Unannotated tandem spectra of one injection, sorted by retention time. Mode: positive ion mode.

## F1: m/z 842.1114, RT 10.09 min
[117.092, 0.66]
[157.104, 0.32]
[157.124, 0.35]
[175.133, 0.32]
[186.125, 0.44]
[226.953, 1.00]
[362.927, 0.54]
[389.253, 0.45]
[430.916, 0.40]
[447.295, 0.89]
[505.337, 0.60]
[563.383, 0.70]
[621.421, 0.68]
[679.465, 0.56]
[737.505, 0.37]
[795.553, 0.32]
[822.897, 0.34]
[823.240, 0.50]
[838.244, 0.91]
[838.573, 0.70]
[838.923, 0.31]
[839.578, 0.40]

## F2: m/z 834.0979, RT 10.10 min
[117.093, 0.20]
[157.123, 0.10]
[175.132, 0.10]
[186.126, 0.12]
[226.954, 0.22]
[313.201, 0.09]
[389.255, 0.23]
[447.296, 0.25]
[505.339, 0.25]
[563.381, 0.23]
[621.419, 0.21]
[679.462, 0.15]
[737.504, 0.17]
[795.547, 0.09]
[808.222, 0.17]
[808.560, 0.25]
[808.897, 0.14]
[830.066, 0.76]
[830.566, 1.00]
[831.070, 0.49]
[831.566, 0.33]
[832.558, 0.14]

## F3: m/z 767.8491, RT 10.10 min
[158.966, 0.05]
[226.953, 0.26]
[362.927, 0.05]
[744.851, 0.93]
[745.185, 1.00]
[745.519, 0.62]
[745.852, 0.30]
[746.185, 0.13]
[746.523, 0.06]
[764.573, 0.12]
[765.033, 0.05]
[765.570, 0.10]

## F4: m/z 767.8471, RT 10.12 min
[158.966, 0.04]
[226.952, 0.15]
[744.851, 0.99]
[745.187, 1.00]
[745.519, 0.69]
[745.853, 0.37]
[746.186, 0.21]
[746.525, 0.07]
[764.557, 0.07]
[765.532, 0.05]

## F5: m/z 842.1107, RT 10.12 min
[117.093, 0.56]
[157.105, 0.32]
[175.134, 0.36]
[186.125, 0.27]
[226.953, 1.00]
[362.928, 0.42]
[389.251, 0.48]
[430.916, 0.44]
[447.293, 0.54]
[505.336, 0.55]
[563.378, 0.58]
[621.420, 0.56]
[679.457, 0.53]
[737.503, 0.32]
[795.551, 0.29]
[822.904, 0.46]
[823.229, 0.34]
[823.569, 0.39]
[838.244, 0.92]
[838.574, 0.72]
[838.919, 0.29]
[839.572, 0.60]

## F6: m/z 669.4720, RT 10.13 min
[90.977, 0.07]
[158.967, 0.16]
[226.954, 0.32]
[265.965, 0.08]
[311.292, 0.05]
[365.144, 0.05]
[666.468, 0.05]
[667.425, 0.07]
[667.466, 0.09]
[667.566, 0.06]
[667.791, 0.10]
[667.933, 0.05]
[669.471, 1.00]

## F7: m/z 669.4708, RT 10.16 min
[90.979, 0.08]
[158.964, 0.21]
[226.952, 0.32]
[243.941, 0.04]
[265.956, 0.04]
[302.851, 0.05]
[666.470, 0.06]
[666.780, 0.04]
[667.449, 0.13]
[667.505, 0.08]
[667.725, 0.04]
[667.785, 0.09]
[667.946, 0.06]
[669.469, 1.00]

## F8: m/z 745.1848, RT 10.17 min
[226.953, 0.01]
[380.250, 0.01]
[389.251, 0.01]
[409.270, 0.01]
[409.773, 0.01]
[438.290, 0.01]
[438.792, 0.01]
[447.293, 0.01]
[467.312, 0.01]
[467.813, 0.01]
[496.333, 0.01]
[496.838, 0.01]
[505.334, 0.01]
[525.352, 0.01]
[554.376, 0.01]
[679.461, 0.01]
[725.836, 0.01]
[737.506, 0.01]
[742.510, 0.01]
[743.572, 0.01]
[745.184, 1.00]

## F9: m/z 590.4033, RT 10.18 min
[447.300, 0.01]
[587.549, 0.01]
[588.409, 0.02]
[588.547, 0.01]
[590.404, 1.00]

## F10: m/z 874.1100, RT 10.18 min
[226.953, 0.01]
[389.254, 0.01]
[447.294, 0.01]
[505.339, 0.01]
[563.379, 0.01]
[679.466, 0.01]
[844.585, 0.02]
[845.084, 0.02]
[845.594, 0.01]
[871.599, 0.02]
[871.930, 0.02]
[872.265, 0.01]
[872.600, 0.08]
[874.110, 1.00]

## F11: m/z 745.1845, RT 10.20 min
[175.133, 0.01]
[186.127, 0.01]
[380.249, 0.01]
[389.251, 0.01]
[409.268, 0.01]
[438.289, 0.02]
[447.295, 0.01]
[467.313, 0.01]
[467.815, 0.01]
[496.335, 0.01]
[496.833, 0.01]
[505.339, 0.01]
[525.357, 0.01]
[525.853, 0.01]
[554.373, 0.01]
[583.395, 0.01]
[621.421, 0.01]
[679.464, 0.01]
[737.504, 0.01]
[745.184, 1.00]

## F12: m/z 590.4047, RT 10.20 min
[389.252, 0.01]
[587.554, 0.01]
[588.405, 0.01]
[590.404, 1.00]

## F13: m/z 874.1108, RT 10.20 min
[505.341, 0.01]
[563.380, 0.01]
[621.421, 0.01]
[679.467, 0.01]
[795.551, 0.01]
[871.604, 0.01]
[871.932, 0.02]
[872.271, 0.01]
[872.600, 0.07]
[874.110, 1.00]

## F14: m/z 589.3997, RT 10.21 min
[331.208, 0.03]
[380.249, 0.02]
[389.252, 0.05]
[409.272, 0.02]
[438.296, 0.03]
[438.791, 0.03]
[447.294, 0.04]
[505.337, 0.05]
[506.342, 0.03]
[525.353, 0.02]
[563.381, 0.06]
[585.189, 0.02]
[587.553, 0.09]
[589.396, 1.00]

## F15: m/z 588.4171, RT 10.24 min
[117.092, 0.25]
[175.135, 0.34]
[380.243, 0.29]
[389.254, 0.76]
[400.264, 0.29]
[409.271, 0.38]
[438.293, 0.38]
[447.297, 1.00]
[448.311, 0.23]
[505.333, 0.46]
[525.358, 0.23]
[563.379, 0.48]
[564.387, 0.32]
[588.420, 0.24]

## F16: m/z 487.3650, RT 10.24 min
[80.949, 0.05]
[90.979, 0.11]
[158.966, 0.12]
[216.924, 0.09]
[217.082, 0.03]
[226.955, 0.05]
[240.923, 0.04]
[485.345, 0.06]
[487.363, 1.00]

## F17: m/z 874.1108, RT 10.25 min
[563.380, 0.01]
[621.420, 0.01]
[679.465, 0.01]
[871.594, 0.01]
[871.933, 0.01]
[872.600, 0.06]
[874.111, 1.00]

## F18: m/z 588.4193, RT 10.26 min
[226.954, 0.34]
[313.197, 0.39]
[371.237, 0.35]
[389.254, 0.86]
[409.270, 0.43]
[438.291, 0.66]
[447.296, 1.00]
[448.301, 0.49]
[467.320, 0.31]
[496.333, 0.33]
[505.337, 0.81]
[563.376, 0.54]

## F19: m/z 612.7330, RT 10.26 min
[158.967, 0.04]
[589.394, 0.05]
[590.069, 1.00]
[590.405, 0.94]
[590.738, 0.61]
[591.071, 0.25]
[591.398, 0.05]
[609.408, 0.05]
[610.421, 0.06]

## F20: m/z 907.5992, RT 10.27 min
[226.951, 0.05]
[873.106, 0.06]
[873.610, 1.00]
[874.111, 0.94]
[874.615, 0.57]
[875.118, 0.22]
[875.619, 0.05]

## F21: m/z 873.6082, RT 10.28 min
[447.296, 0.01]
[563.379, 0.01]
[621.423, 0.01]
[679.465, 0.01]
[871.597, 0.01]
[871.934, 0.01]
[873.610, 1.00]

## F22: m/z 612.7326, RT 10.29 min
[589.732, 0.06]
[590.069, 0.86]
[590.405, 1.00]
[590.739, 0.64]
[591.074, 0.24]
[591.407, 0.05]
[609.418, 0.09]
[609.751, 0.08]
[610.081, 0.06]
[610.435, 0.07]

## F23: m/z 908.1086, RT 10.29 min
[226.953, 0.06]
[873.610, 1.00]
[874.111, 0.82]
[874.613, 0.45]
[875.115, 0.21]
[875.614, 0.07]

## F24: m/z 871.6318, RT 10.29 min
[99.082, 0.35]
[117.092, 0.64]
[157.105, 0.44]
[157.123, 0.33]
[175.135, 0.37]
[186.126, 0.48]
[226.954, 0.42]
[233.177, 0.35]
[331.212, 0.30]
[389.254, 0.74]
[447.297, 0.70]
[505.340, 0.84]
[563.381, 0.82]
[621.423, 1.00]
[679.468, 0.73]
[680.470, 0.30]
[737.505, 0.64]
[795.549, 0.45]
[853.593, 0.40]
[868.569, 0.48]
[869.073, 0.49]
[869.574, 0.39]

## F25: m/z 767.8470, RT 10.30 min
[226.953, 0.12]
[744.851, 0.90]
[745.185, 1.00]
[745.520, 0.72]
[745.856, 0.35]
[746.189, 0.15]
[746.525, 0.06]
[764.530, 0.05]

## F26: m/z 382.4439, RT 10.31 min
[90.977, 0.05]
[107.967, 0.05]
[158.967, 0.04]
[382.443, 1.00]

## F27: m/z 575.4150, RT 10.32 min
[87.047, 0.03]
[158.967, 0.06]
[216.927, 0.05]
[261.111, 0.03]
[261.147, 0.13]
[262.149, 0.05]
[337.105, 0.07]
[338.109, 0.03]
[365.137, 0.03]
[505.337, 0.03]
[573.354, 0.05]
[573.399, 0.10]
[573.446, 0.10]
[575.415, 1.00]

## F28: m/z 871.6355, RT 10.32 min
[99.082, 0.53]
[117.092, 0.56]
[157.107, 0.50]
[157.122, 0.50]
[175.135, 0.73]
[186.126, 0.62]
[226.954, 0.57]
[233.176, 0.40]
[389.249, 0.61]
[447.295, 0.95]
[505.337, 0.77]
[563.384, 0.81]
[621.420, 0.88]
[679.460, 1.00]
[737.502, 0.89]
[738.511, 0.43]
[795.548, 0.58]
[796.549, 0.38]
[853.583, 0.40]
[868.566, 0.76]
[869.071, 0.92]
[869.574, 0.38]

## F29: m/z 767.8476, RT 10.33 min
[226.954, 0.11]
[744.851, 0.94]
[745.186, 1.00]
[745.520, 0.61]
[745.853, 0.35]
[746.188, 0.16]
[746.521, 0.05]
[764.198, 0.07]
[764.533, 0.08]
[764.866, 0.06]

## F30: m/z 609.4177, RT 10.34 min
[158.963, 0.05]
[226.952, 0.06]
[265.966, 0.04]
[337.101, 0.03]
[590.072, 0.53]
[590.404, 0.43]
[590.738, 0.16]
[591.072, 0.07]
[606.431, 0.03]
[607.388, 0.04]
[607.471, 0.03]
[609.417, 1.00]

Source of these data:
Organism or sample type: Homo sapiens
Instrument: impact
This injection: clinical group: healthy; method: C18 reverse phase, positive ESI, Bruker Maxis Impact; extract: methanol-water (1:1); material: feces
Data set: SEED Grants - - Fecal
